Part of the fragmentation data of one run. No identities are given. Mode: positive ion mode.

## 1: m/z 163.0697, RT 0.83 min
105.0331, 100; 113.0661, 23; 117.9790, 9; 127.0446, 20; 133.0953, 16

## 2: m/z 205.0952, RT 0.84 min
105.0233, 6; 132.0776, 7; 144.0801, 8; 146.0586, 15; 147.1175, 6;
159.0893, 5; 184.1160, 6; 188.0697, 100; 195.0522, 6; 205.0979, 21

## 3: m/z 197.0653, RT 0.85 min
85.0406, 5; 121.0830, 5; 136.9314, 8; 137.0602, 6; 140.0439, 22;
140.9526, 11; 158.0562, 8; 179.0818, 7; 182.0455, 12; 197.0673, 100

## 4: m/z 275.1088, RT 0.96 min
84.0821, 10; 118.0474, 14; 119.0549, 5; 132.0797, 11; 141.0919, 7;
151.0795, 6; 160.0991, 6; 249.1523, 8; 257.1806, 6; 275.1109, 100

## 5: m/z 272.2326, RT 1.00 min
114.0925, 14; 118.0477, 7; 128.1063, 17; 137.0984, 6; 151.0053, 5;
151.0782, 5; 182.0731, 4; 215.0179, 8; 237.2275, 4; 272.2343, 100

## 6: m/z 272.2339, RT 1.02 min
102.0529, 6; 114.0892, 23; 118.0522, 12; 128.1062, 17; 142.1271, 8;
226.0450, 8; 253.1534, 6; 254.2189, 9; 262.9439, 6; 272.2361, 100

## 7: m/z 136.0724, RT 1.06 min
131.9741, 5; 136.0739, 100

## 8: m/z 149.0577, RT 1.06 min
95.0467, 1; 100.0289, 2; 105.0337, 19; 106.0357, 1; 122.0192, 1;
125.0112, 1; 125.0260, 1; 130.0022, 1; 135.0485, 1; 149.0594, 100

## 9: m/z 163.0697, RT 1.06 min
85.0651, 7; 95.0516, 7; 97.9693, 8; 101.0883, 10; 105.0340, 100;
106.0364, 10; 126.9609, 9

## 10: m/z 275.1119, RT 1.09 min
125.0220, 6; 139.0216, 7; 157.0941, 6; 159.0872, 8; 181.0919, 7;
222.0582, 9; 224.0868, 7; 261.7166, 11; 271.0157, 7; 275.1116, 100

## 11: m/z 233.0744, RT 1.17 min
105.0360, 13; 115.0367, 6; 186.1681, 7; 187.1524, 6; 197.0135, 6;
197.0766, 6; 209.0603, 7; 215.0241, 13; 215.1304, 7; 233.0776, 100

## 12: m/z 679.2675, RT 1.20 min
143.0700, 3; 332.0764, 2; 337.1034, 36; 338.1033, 4; 365.0751, 2;
365.1366, 100; 366.1395, 26; 367.1374, 2; 407.1740, 2; 495.1234, 2

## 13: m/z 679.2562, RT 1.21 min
259.0551, 3; 293.0779, 3; 335.2908, 4; 337.1032, 57; 338.1131, 14;
365.1353, 100; 366.1386, 28; 367.1409, 6; 411.0502, 3; 625.5582, 3

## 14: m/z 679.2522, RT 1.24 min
212.0537, 3; 337.1025, 44; 338.1080, 14; 352.8291, 2; 365.1352, 100;
366.1406, 22; 367.1394, 3; 516.8931, 2; 566.0023, 2

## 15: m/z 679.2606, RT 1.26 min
113.0577, 2; 275.1492, 3; 282.9070, 2; 337.1039, 47; 338.1100, 5;
365.1354, 100; 366.0442, 2; 366.1417, 23; 367.1406, 6; 540.6188, 3

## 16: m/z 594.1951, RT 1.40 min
248.0835, 3; 280.0797, 100; 281.0865, 9; 310.0315, 2; 337.1017, 27;
338.1062, 10; 357.7077, 2; 359.0602, 3; 436.9781, 3; 505.9436, 2

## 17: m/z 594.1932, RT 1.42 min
279.9923, 2; 280.0771, 100; 281.0790, 14; 337.1046, 31; 338.0774, 2;
338.1059, 5

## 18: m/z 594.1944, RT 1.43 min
253.0480, 2; 270.0228, 2; 280.0780, 100; 281.0824, 30; 282.0858, 3;
317.0666, 2; 337.1040, 29; 338.1083, 10

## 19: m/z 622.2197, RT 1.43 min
143.0542, 8; 280.0431, 20; 280.0808, 100; 281.0797, 15; 337.1038, 11;
365.1353, 71; 366.1417, 35; 439.0946, 9; 475.9454, 8; 535.1566, 8

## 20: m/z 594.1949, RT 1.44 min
280.0784, 100; 281.0816, 11; 337.1048, 24; 338.1087, 9

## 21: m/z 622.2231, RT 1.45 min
274.9475, 7; 280.0771, 100; 281.0793, 16; 282.0823, 8; 311.9476, 8;
337.0955, 15; 338.1100, 9; 365.1359, 93; 387.3935, 8; 539.9908, 7

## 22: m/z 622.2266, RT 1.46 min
245.9449, 9; 280.0797, 100; 307.1655, 8; 337.1114, 17; 365.1341, 59;
366.1394, 15; 409.1652, 7; 412.8155, 7; 463.7990, 7; 602.0767, 10

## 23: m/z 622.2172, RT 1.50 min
254.3073, 6; 280.0439, 9; 280.0792, 100; 281.0802, 29; 319.1110, 7;
337.1063, 11; 365.0926, 13; 365.1333, 56; 490.9630, 7; 519.1293, 8

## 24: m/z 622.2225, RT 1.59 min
220.0895, 4; 280.0349, 5; 280.0786, 100; 281.0789, 16; 282.0871, 5;
365.1347, 51; 366.1407, 13; 481.9620, 4; 482.0190, 5; 547.6871, 4

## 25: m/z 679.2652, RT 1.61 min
249.1354, 3; 337.1044, 58; 338.1068, 17; 365.1361, 100; 366.1355, 36;
367.1428, 5; 472.5574, 4; 515.6222, 4; 550.1443, 3; 617.0832, 3

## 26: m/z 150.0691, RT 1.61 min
95.0420, 12; 105.0330, 100; 106.0297, 13; 132.0053, 16; 144.0446, 11

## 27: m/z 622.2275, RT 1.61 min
280.0782, 100; 280.1369, 6; 281.0821, 10; 337.1031, 7; 365.1320, 31;
366.1387, 12; 368.1225, 4; 419.2479, 5; 540.0084, 5; 556.9846, 6

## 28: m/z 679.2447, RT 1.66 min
163.1322, 2; 243.0687, 3; 252.9299, 2; 337.1022, 56; 338.1057, 5;
339.1231, 3; 365.1360, 100; 366.0913, 3; 366.1377, 32; 367.1367, 3

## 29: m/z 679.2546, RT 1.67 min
143.0682, 3; 163.0750, 4; 222.0972, 3; 337.0479, 3; 337.1028, 59;
338.1045, 10; 365.1340, 100; 366.1370, 35; 367.1414, 4; 489.0213, 4

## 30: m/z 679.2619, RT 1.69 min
143.0674, 3; 164.0802, 2; 337.1048, 50; 338.1087, 10; 359.4442, 2;
365.1354, 100; 366.1419, 30; 367.1433, 6; 391.0540, 2; 634.1658, 2

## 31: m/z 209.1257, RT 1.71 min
116.0484, 13; 134.0595, 9; 146.0381, 8; 149.0592, 8; 161.9450, 8;
162.0539, 100; 163.0612, 20; 166.9783, 8; 190.0521, 18; 209.1236, 19

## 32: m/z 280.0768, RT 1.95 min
95.0466, 11; 96.0443, 7; 146.0585, 8; 159.1004, 6; 181.0283, 7;
215.0244, 8; 234.1424, 6; 251.1604, 7; 267.0638, 6; 280.0759, 100

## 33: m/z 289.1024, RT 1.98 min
111.0456, 4; 118.0299, 16; 149.0573, 5; 150.0044, 100; 151.0012, 9;
152.0067, 6; 168.0991, 5; 229.0872, 5; 256.9582, 6; 287.2535, 12

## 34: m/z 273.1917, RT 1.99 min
116.0717, 13; 118.0476, 9; 130.0993, 11; 141.0039, 8; 158.0874, 11;
175.0155, 13; 175.1157, 20; 204.1654, 10; 227.1273, 9; 273.1902, 100

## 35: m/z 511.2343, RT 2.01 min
168.0965, 5; 329.0567, 5; 349.1810, 18; 350.2922, 5; 357.9368, 6;
371.8882, 5; 420.9795, 5; 471.9779, 5; 477.0285, 6; 511.2372, 100

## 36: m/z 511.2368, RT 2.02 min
105.0326, 3; 212.0156, 3; 337.1041, 5; 344.0821, 3; 349.1836, 34;
351.0544, 3; 366.0970, 3; 494.2615, 3; 509.2589, 4; 511.2374, 100

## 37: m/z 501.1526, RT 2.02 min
98.0925, 6; 158.1169, 6; 169.0487, 7; 256.9779, 7; 295.0491, 7;
319.1015, 7; 356.1981, 7; 473.3397, 7; 499.1340, 11; 501.1553, 100

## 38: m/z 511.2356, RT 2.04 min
135.1138, 2; 195.0817, 2; 199.0904, 3; 259.0745, 2; 303.1129, 2;
349.1842, 18; 350.1828, 3; 384.2222, 2; 464.1260, 2; 511.2369, 100

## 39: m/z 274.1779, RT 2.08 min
158.0095, 7; 171.0785, 7; 179.0832, 12; 197.0268, 8; 205.0926, 6;
211.1097, 25; 213.1252, 17; 239.1431, 8; 272.2066, 7; 274.1810, 100

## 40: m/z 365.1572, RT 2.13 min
305.1560, 10; 306.1625, 5; 363.1631, 100; 363.2219, 13

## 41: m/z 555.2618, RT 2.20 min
163.0163, 1; 241.1467, 1; 337.1059, 1; 363.2231, 10; 364.2274, 2;
365.1340, 2; 393.2094, 17; 394.2114, 2; 395.2140, 2; 555.2625, 100

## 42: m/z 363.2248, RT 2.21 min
163.0148, 4; 163.0757, 2; 180.9801, 3; 181.0281, 2; 233.1513, 2;
305.1544, 3; 343.1423, 2; 353.0723, 3; 361.1698, 3; 363.2242, 100

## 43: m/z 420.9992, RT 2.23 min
202.9837, 8; 221.0200, 14; 224.0290, 6; 238.9836, 23; 240.9789, 14;
273.0251, 6; 359.1201, 6; 406.2516, 6; 419.0025, 100; 421.0023, 94

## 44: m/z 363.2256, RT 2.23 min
163.0191, 4; 163.0738, 8; 204.0634, 4; 263.1228, 3; 272.0687, 6;
303.1368, 4; 305.1532, 5; 311.1436, 4; 361.1848, 8; 363.2248, 100

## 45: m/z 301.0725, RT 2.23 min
81.0344, 15; 159.0873, 13; 165.0101, 14; 181.2224, 11; 200.9876, 22;
227.0275, 11; 248.0819, 23; 258.0885, 12; 299.1877, 15; 301.0697, 100

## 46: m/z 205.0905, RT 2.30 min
139.0526, 3; 140.0523, 1; 145.0155, 2; 148.0575, 2; 161.0645, 11;
163.0263, 3; 181.0389, 2; 183.0785, 14; 189.0433, 2; 205.0904, 100

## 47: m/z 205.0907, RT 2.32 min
90.9693, 1; 139.0517, 2; 145.0190, 2; 161.0653, 11; 163.0287, 3;
181.0338, 2; 183.0785, 14; 187.8383, 1; 189.0438, 2; 205.0907, 100

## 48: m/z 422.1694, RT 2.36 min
149.0569, 6; 251.0831, 6; 260.1254, 5; 285.0351, 4; 301.1304, 6;
305.1541, 14; 363.1639, 100; 364.1558, 14; 365.1614, 6; 422.1690, 100

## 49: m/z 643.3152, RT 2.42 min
227.1041, 4; 434.2248, 1; 461.2800, 1; 470.0983, 1; 481.2617, 14;
482.2644, 3; 483.2732, 1; 597.6664, 1; 640.3480, 1; 643.3155, 100

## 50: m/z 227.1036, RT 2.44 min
139.0506, 2; 145.0164, 1; 161.0643, 6; 163.0290, 2; 181.0363, 1;
183.0779, 4; 189.0439, 2; 205.0909, 14; 207.0527, 5; 227.1039, 100

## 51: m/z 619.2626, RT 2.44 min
207.0529, 5; 233.0675, 8; 251.0787, 12; 277.0949, 13; 409.1742, 5;
453.2000, 100; 454.2030, 17; 455.1997, 4; 459.2781, 11; 619.2626, 8

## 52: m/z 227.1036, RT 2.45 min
139.0503, 2; 161.0648, 6; 163.0250, 2; 163.1110, 2; 181.0376, 3;
183.0771, 8; 189.0436, 3; 205.0906, 13; 207.0534, 6; 227.1030, 100

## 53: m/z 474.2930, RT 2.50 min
84.0827, 2; 89.0586, 2; 221.1377, 2; 229.1647, 3; 233.0800, 2;
265.1014, 2; 360.7157, 2; 415.2531, 3; 456.2819, 4; 474.2937, 100

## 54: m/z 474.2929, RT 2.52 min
87.0441, 2; 89.0593, 41; 133.0853, 37; 177.1113, 18; 221.1384, 5;
265.1636, 3; 415.2547, 3; 459.2795, 100; 460.2836, 14; 474.2946, 3

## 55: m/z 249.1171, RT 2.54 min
145.0173, 2; 161.0641, 4; 163.0283, 4; 183.0780, 5; 189.0425, 4;
205.0917, 5; 207.0541, 7; 227.1034, 13; 233.0694, 5; 249.1173, 100

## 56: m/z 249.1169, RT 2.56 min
145.0152, 3; 161.0647, 5; 163.0284, 5; 183.0784, 3; 189.0438, 4;
205.0907, 6; 207.0539, 7; 227.1042, 14; 233.0708, 3; 249.1168, 100

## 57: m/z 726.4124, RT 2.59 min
89.0592, 13; 133.0865, 23; 177.1112, 7; 178.1159, 2; 221.1432, 2;
547.3315, 40; 548.3356, 11; 549.3482, 2; 569.3186, 8; 726.4113, 100

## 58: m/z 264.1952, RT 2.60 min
98.0579, 10; 106.1151, 12; 139.0605, 14; 143.1107, 11; 146.0422, 18;
162.1237, 12; 166.0885, 36; 202.1613, 10; 251.0754, 12; 264.1975, 100

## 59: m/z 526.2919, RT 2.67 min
524.3121, 4; 526.2915, 100

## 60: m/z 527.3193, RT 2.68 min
525.2880, 100; 527.3180, 30

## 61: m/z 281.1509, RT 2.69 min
147.0398, 7; 147.1151, 12; 181.1403, 8; 182.0588, 8; 195.0825, 7;
221.1133, 7; 271.1277, 20; 272.1451, 41; 273.1465, 7; 281.1507, 100

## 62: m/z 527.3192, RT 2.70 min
525.2874, 100; 527.3187, 38

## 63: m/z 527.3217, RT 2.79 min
442.2692, 2; 509.3102, 1; 524.3105, 5; 524.8076, 3; 525.2868, 35;
527.3199, 100

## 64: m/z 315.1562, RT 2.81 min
89.0596, 3; 149.0598, 10; 163.0273, 2; 207.0540, 5; 233.0685, 4;
251.0795, 6; 271.1292, 3; 277.0947, 4; 293.1440, 9; 315.1565, 100

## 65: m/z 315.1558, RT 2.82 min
89.0585, 4; 149.0587, 22; 150.0626, 3; 163.0287, 3; 207.0529, 6;
240.1126, 3; 251.0812, 6; 277.0938, 5; 293.1432, 10; 315.1562, 100

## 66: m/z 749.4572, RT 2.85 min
232.1190, 1; 383.2129, 1; 664.4042, 3; 665.4067, 1; 731.4402, 1;
747.4578, 1; 749.4578, 100

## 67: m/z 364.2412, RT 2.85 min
86.0596, 100; 150.0923, 25; 157.0988, 16; 176.1080, 22; 185.1302, 16;
199.1480, 17; 242.1514, 28; 284.1990, 15; 355.2357, 92; 355.7373, 29

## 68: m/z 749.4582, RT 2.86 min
664.4055, 2; 665.4115, 1; 731.4489, 1; 746.9443, 1; 749.4577, 100

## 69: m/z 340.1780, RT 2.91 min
89.0592, 5; 133.0848, 3; 144.0769, 2; 163.0707, 2; 189.1087, 1;
251.0779, 1; 337.6701, 2; 338.1088, 7; 338.1729, 4; 340.1781, 100

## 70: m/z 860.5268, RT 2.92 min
176.1051, 1; 438.7484, 1; 775.4707, 2; 776.4804, 1; 839.5440, 1;
843.5221, 1; 858.4938, 1; 860.5259, 100

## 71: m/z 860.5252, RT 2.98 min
232.1147, 1; 438.7538, 1; 494.2828, 1; 775.4700, 2; 776.4794, 1;
821.5501, 1; 839.5480, 1; 840.5656, 1; 858.5133, 1; 860.5272, 100

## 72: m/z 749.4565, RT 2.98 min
664.4041, 3; 665.4055, 1; 746.4266, 1; 747.4460, 1; 749.4572, 100

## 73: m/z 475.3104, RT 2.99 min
86.0594, 11; 176.1058, 8; 296.1999, 32; 296.6993, 14; 310.6928, 10;
423.7793, 12; 466.3051, 100; 466.8069, 58; 467.3106, 19; 475.3053, 10

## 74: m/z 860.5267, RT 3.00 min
232.1114, 1; 494.2831, 1; 690.4063, 1; 775.4699, 3; 776.4782, 1;
858.5128, 1; 860.5261, 100

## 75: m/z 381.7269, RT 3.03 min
89.0595, 100; 133.0851, 83; 144.0768, 40; 166.0900, 39; 177.1126, 38;
188.1037, 45; 210.1159, 37; 232.1301, 17; 362.2274, 15; 373.2143, 47

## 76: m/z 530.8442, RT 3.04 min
255.1593, 13; 309.2065, 17; 309.7082, 8; 351.7345, 16; 352.2333, 11;
479.3162, 11; 521.8396, 100; 522.3418, 73; 522.8429, 25; 530.8455, 12

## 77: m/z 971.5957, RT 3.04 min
232.1169, 1; 549.8228, 1; 550.3152, 1; 801.4877, 1; 886.5369, 2;
887.5427, 1; 932.5991, 1; 950.6064, 1; 969.5728, 1; 971.5950, 100

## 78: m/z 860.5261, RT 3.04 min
232.1176, 1; 494.2787, 1; 494.7881, 1; 690.4220, 1; 775.4788, 2;
776.4762, 1; 821.5319, 1; 839.5474, 1; 858.5040, 1; 860.5270, 100

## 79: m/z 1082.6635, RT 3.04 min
232.1220, 1; 357.1998, 1; 549.8236, 1; 997.5927, 1; 998.6175, 1;
1043.6664, 1; 1061.7062, 1; 1062.6849, 1; 1082.6642, 100

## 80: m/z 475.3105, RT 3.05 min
86.0597, 13; 254.1729, 11; 255.1607, 16; 268.1669, 13; 296.1985, 36;
296.7017, 16; 310.6944, 11; 466.3052, 100; 466.8062, 64; 467.3074, 19

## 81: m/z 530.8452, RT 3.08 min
176.1071, 14; 255.1600, 18; 268.1681, 18; 309.2072, 27; 310.6958, 18;
323.7005, 14; 351.7352, 19; 521.8408, 100; 522.3432, 75; 522.8433, 14

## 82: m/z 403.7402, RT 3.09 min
89.0591, 100; 133.0865, 71; 144.0767, 25; 166.0897, 25; 177.1116, 48;
188.1050, 34; 210.1174, 31; 221.1391, 18; 232.1296, 25; 395.2257, 41

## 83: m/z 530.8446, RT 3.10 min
255.1612, 12; 268.1682, 9; 309.2073, 23; 310.6954, 8; 351.7321, 14;
479.3122, 11; 521.8394, 100; 522.3412, 70; 522.8426, 24; 530.8435, 13

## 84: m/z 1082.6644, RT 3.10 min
261.1606, 1; 605.8542, 1; 997.6047, 1; 998.6120, 1; 1043.6830, 1;
1061.6680, 1; 1062.6893, 1; 1082.6632, 100

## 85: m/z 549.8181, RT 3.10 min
133.0866, 3; 337.1063, 21; 338.1076, 5; 498.2886, 3; 498.7903, 3;
507.2895, 2; 532.8346, 6; 540.8140, 8; 541.3118, 6; 549.8188, 100

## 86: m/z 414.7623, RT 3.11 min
89.0595, 100; 133.0853, 94; 144.0766, 14; 155.0990, 16; 166.0906, 18;
177.1114, 52; 199.1251, 22; 221.1379, 25; 243.1516, 9; 406.2520, 10

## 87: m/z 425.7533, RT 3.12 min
89.0591, 100; 133.0852, 73; 144.0776, 31; 166.0903, 31; 177.1112, 40;
188.1030, 27; 232.1296, 31; 406.2505, 23; 417.2412, 45; 417.7397, 19

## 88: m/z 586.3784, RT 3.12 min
242.1533, 9; 255.1615, 12; 310.6952, 17; 322.2152, 25; 323.7032, 13;
364.7437, 9; 577.3734, 100; 577.8763, 74; 578.3776, 28; 586.3790, 27

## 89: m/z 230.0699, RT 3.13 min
105.0330, 66; 106.0375, 11; 149.0597, 25; 150.0627, 23; 163.0287, 8;
179.0025, 16; 197.0124, 20; 215.0225, 34; 225.0639, 8; 230.0705, 100

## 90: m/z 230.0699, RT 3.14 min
105.0335, 66; 106.0358, 11; 149.0586, 31; 150.0633, 38; 179.0006, 17;
197.0133, 23; 207.0558, 7; 212.0977, 8; 215.0223, 32; 230.0703, 100

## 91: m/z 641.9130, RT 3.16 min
255.1600, 20; 310.6956, 23; 323.7022, 27; 377.7497, 34; 378.2523, 16;
379.7384, 17; 632.9107, 100; 633.4106, 84; 633.9110, 31; 641.9135, 46

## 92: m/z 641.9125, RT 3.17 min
297.6869, 12; 310.6930, 14; 323.7028, 12; 377.7483, 20; 378.2533, 10;
632.9090, 100; 633.4090, 79; 633.9116, 32; 634.4142, 10; 641.9152, 57

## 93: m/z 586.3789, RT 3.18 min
242.1520, 10; 255.1607, 15; 310.6958, 16; 322.2151, 21; 323.7021, 15;
364.7411, 12; 577.3735, 100; 577.8768, 63; 578.3764, 24; 586.3787, 30

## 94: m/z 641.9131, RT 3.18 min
255.1598, 19; 310.6930, 19; 323.7024, 12; 377.7491, 20; 378.2499, 11;
379.2359, 13; 632.9093, 100; 633.4097, 77; 633.9094, 30; 641.9140, 41

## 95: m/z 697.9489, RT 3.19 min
255.1587, 23; 297.6869, 24; 310.6949, 32; 366.2286, 24; 379.2358, 24;
433.2833, 24; 688.4443, 100; 688.9463, 88; 689.4469, 44; 697.9487, 69

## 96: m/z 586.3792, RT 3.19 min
242.1503, 13; 255.1593, 17; 310.6940, 14; 322.2127, 21; 323.7014, 18;
364.7430, 15; 577.3741, 100; 577.8752, 74; 578.3779, 25; 586.3800, 25

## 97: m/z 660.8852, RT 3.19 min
566.8382, 3; 618.3580, 9; 618.8622, 5; 643.8970, 10; 651.8839, 7;
652.3940, 5; 652.8988, 4; 657.3641, 9; 659.3588, 3; 660.8867, 100

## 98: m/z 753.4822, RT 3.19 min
268.1688, 20; 287.1776, 20; 310.6904, 28; 446.2963, 26; 488.8196, 23;
743.9802, 100; 744.4774, 74; 744.9764, 29; 750.4545, 22; 753.4819, 100

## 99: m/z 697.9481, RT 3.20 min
255.1605, 13; 297.6858, 16; 310.6927, 19; 366.2290, 13; 379.2360, 14;
433.2842, 18; 688.4418, 100; 688.9411, 78; 689.4468, 39; 697.9479, 67

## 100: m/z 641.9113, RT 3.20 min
255.1589, 24; 310.6934, 28; 323.7014, 26; 377.7497, 44; 378.2516, 29;
379.2358, 25; 632.9091, 100; 633.4103, 85; 633.9113, 35; 641.9144, 56

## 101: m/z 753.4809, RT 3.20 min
176.1058, 25; 268.1671, 27; 310.6913, 26; 323.7024, 31; 366.7303, 22;
446.7952, 24; 743.9775, 100; 744.4772, 64; 744.9813, 45; 753.4888, 95

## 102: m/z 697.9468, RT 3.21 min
255.1606, 17; 297.6867, 18; 310.6933, 23; 366.2267, 15; 390.7570, 13;
433.2828, 19; 688.4427, 100; 688.9437, 89; 689.4451, 40; 697.9507, 78

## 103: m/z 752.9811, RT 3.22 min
255.1608, 34; 268.1664, 38; 310.6955, 43; 323.7009, 30; 366.2295, 32;
446.2930, 38; 743.9775, 95; 744.4794, 100; 744.9814, 58; 752.9815, 91

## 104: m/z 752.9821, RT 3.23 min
255.1593, 31; 287.1761, 19; 310.6948, 34; 366.2282, 28; 379.2376, 35;
446.2895, 31; 743.9780, 83; 744.4819, 70; 744.9811, 45; 752.9818, 100

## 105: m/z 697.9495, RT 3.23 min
310.6951, 29; 323.7031, 27; 366.2263, 19; 379.2365, 22; 433.2838, 31;
434.7707, 20; 688.4416, 100; 688.9460, 86; 689.4496, 44; 697.9509, 84

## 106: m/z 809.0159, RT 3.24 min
242.1523, 19; 281.1752, 15; 287.1798, 15; 310.6931, 16; 323.7035, 15;
501.8223, 23; 799.5110, 29; 800.0143, 41; 800.5207, 34; 809.0176, 100

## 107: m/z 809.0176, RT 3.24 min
323.7075, 14; 366.2253, 15; 379.2363, 15; 501.8266, 12; 502.3282, 14;
799.5147, 69; 800.0139, 62; 800.5105, 20; 801.0178, 14; 809.0216, 100

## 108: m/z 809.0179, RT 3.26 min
255.1581, 17; 310.6941, 19; 323.7028, 16; 366.2245, 15; 501.8328, 25;
799.5125, 61; 800.0128, 51; 800.5123, 22; 801.0215, 17; 809.0157, 100

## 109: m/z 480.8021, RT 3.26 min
89.0594, 63; 90.0635, 18; 133.0849, 100; 144.0769, 20; 155.0984, 18;
166.0885, 14; 177.1098, 40; 210.1167, 14; 221.1384, 23; 265.1647, 15

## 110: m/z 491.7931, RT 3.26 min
89.0579, 31; 133.0833, 23; 177.1099, 30; 188.1021, 12; 232.1298, 26;
396.3245, 100; 397.3330, 39; 398.3401, 43; 483.2772, 35; 483.7860, 23

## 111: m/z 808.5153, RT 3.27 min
268.1674, 13; 310.6935, 11; 323.6984, 14; 501.8263, 16; 502.3291, 12;
799.5089, 56; 800.0106, 49; 800.5150, 28; 801.0190, 12; 808.5164, 100

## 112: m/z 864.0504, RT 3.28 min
268.1674, 20; 323.7027, 19; 336.7068, 14; 422.2680, 14; 447.7781, 13;
557.3607, 15; 855.0465, 22; 855.5466, 26; 860.0219, 13; 864.0528, 100

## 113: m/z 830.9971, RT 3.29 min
810.4973, 6; 819.4921, 9; 820.0168, 9; 827.4903, 82; 827.9162, 5;
827.9886, 92; 828.4969, 39; 828.9941, 21; 829.4897, 10; 831.0016, 100

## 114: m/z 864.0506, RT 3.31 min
255.1609, 25; 310.6970, 23; 323.7010, 20; 366.2254, 21; 434.7754, 17;
435.2768, 18; 855.0455, 29; 855.5493, 42; 856.0446, 33; 864.0479, 100

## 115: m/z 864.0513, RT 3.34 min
255.1611, 19; 310.6948, 27; 323.7001, 27; 421.7626, 22; 434.7722, 27;
514.8351, 20; 855.0459, 45; 855.5474, 56; 856.0499, 30; 864.0511, 100

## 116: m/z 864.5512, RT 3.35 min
255.1611, 25; 268.1683, 16; 310.7004, 26; 366.2263, 16; 379.2402, 22;
557.3596, 27; 855.0474, 52; 855.5483, 27; 856.0460, 17; 864.5523, 100

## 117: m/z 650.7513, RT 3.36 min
337.1047, 100; 338.1050, 24; 438.2749, 4; 474.3035, 5; 502.9911, 5;
644.4114, 28; 644.7454, 36; 645.0803, 31; 645.4140, 14; 650.7504, 8

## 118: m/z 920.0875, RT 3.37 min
255.1583, 24; 310.6986, 39; 323.7006, 28; 565.9633, 28; 677.9751, 32;
789.9865, 39; 910.5776, 24; 911.0886, 36; 911.5811, 23; 920.0871, 100

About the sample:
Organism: Homo sapiens
MS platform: maXis
Material: feces
Dataset: Danone fermentation study
